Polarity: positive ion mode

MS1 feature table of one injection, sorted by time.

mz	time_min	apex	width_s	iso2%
111.985	10.84	1.8e1	9	-
258.888	10.84	1.0e1	5	-
241.891	10.86	2.5e1	9	-
127.969	10.86	7.1e0	3	-
111.487	10.86	2.0e0	5	-
303.889	10.89	7.1e0	7	-
102.013	10.89	6.1e0	2	-
101.506	10.89	5.1e0	5	-
145.961	10.91	9.1e0	5	-
113.016	10.92	1.7e1	6	-
112.519	10.92	1.5e1	14	-
127.971	10.92	2.0e0	3	-
114.014	10.93	4.1e0	7	-
241.192	10.93	4.1e0	3	-
160.981	10.93	3.0e0	3	-
101.078	10.93	5.1e0	3	-
100.955	10.94	6.5e0	4	-
142.996	10.95	8.1e0	5	-
101.015	10.95	6.1e0	8	-
308.199	10.95	2.0e0	3	-
158.007	10.96	1.2e1	4	-
125.966	10.96	8.1e0	7	-
126.967	10.96	5.1e0	5	-
558.169	10.97	1.5e1	4	-
158.092	10.97	2.0e0	5	-
143.964	10.98	1.8e1	5	-
137.963	10.98	3.0e0	3	-
334.250	10.98	2.6e1	7	-
114.965	10.98	8.1e0	6	-
102.090	10.98	3.0e0	3	-
112.961	10.99	1.2e1	7	-
505.258	11.00	2.8e1	5	-
102.130	11.00	5.1e0	4	-
256.925	11.00	3.0e0	6	-
184.983	11.01	2.3e1	6	-
159.969	11.01	8.1e0	8	-
114.020	11.01	8.1e0	3	-
109.519	11.01	3.0e0	5	-
130.163	11.01	3.0e0	4	-
115.963	11.02	2.8e1	7	-
111.521	11.02	2.3e1	5	-
171.989	11.02	7.1e0	5	-
138.982	11.02	5.6e0	4	-
281.074	11.03	4.1e0	4	-
169.978	11.04	1.1e1	9	-
128.952	11.04	3.1e1	15	-
141.001	11.04	1.9e1	3	-
130.007	11.04	7.5e0	7	-
577.269	11.05	6.1e0	5	-
479.295	11.06	2.7e1	2	-
256.925	11.06	3.0e0	6	-
153.002	11.07	4.1e0	3	-
101.070	11.08	9.1e0	3	-
128.956	11.09	3.1e1	10	-
334.252	11.09	1.4e1	4	-
533.111	11.09	3.0e0	4	-
110.017	11.10	3.1e1	5	-
182.978	11.10	2.5e1	5	-
634.188	11.10	4.1e0	4	-
115.967	11.11	2.4e1	17	-
140.999	11.11	1.7e1	4	-
100.013	11.11	1.1e1	6	-
187.975	11.12	4.1e0	5	-
151.995	11.12	2.0e0	5	-
581.288	11.13	5.1e0	6	-
102.125	11.14	4.1e0	7	-
469.256	11.15	6.0e0	5	-
113.018	11.15	1.6e1	7	-
241.895	11.16	2.0e1	6	-
101.073	11.17	9.1e0	8	-
577.270	11.17	5.1e0	4	-
315.096	11.17	2.0e0	6	-
113.016	11.18	1.8e1	11	-
112.522	11.18	1.5e1	4	-
109.017	11.18	4.2e0	7	-
240.096	11.19	6.1e0	4	-
111.784	11.20	4.1e0	5	-
497.305	11.20	1.2e1	4	-
102.510	11.20	5.1e0	3	-
149.953	11.21	8.1e0	9	-
112.955	11.21	8.1e0	6	-
101.967	11.21	3.0e0	3	-
115.966	11.22	2.5e1	8	-
110.521	11.22	1.1e1	8	-
142.994	11.23	1.0e1	3	-
634.202	11.23	4.1e0	7	-
111.522	11.24	2.7e1	8	-
141.001	11.24	1.4e1	3	-
138.985	11.24	7.1e0	2	-
117.971	11.24	7.1e0	5	-
337.270	11.25	1.2e1	4	-
131.972	11.25	3.2e0	5	-
505.253	11.26	2.0e1	5	-
199.987	11.26	7.1e0	3	-
171.151	11.26	4.1e0	9	-
117.957	11.26	1.2e1	5	-
632.193	11.26	7.1e0	5	-
643.149	11.26	5.1e0	2	-
558.178	11.28	1.7e1	9	-
100.011	11.28	1.3e1	7	-
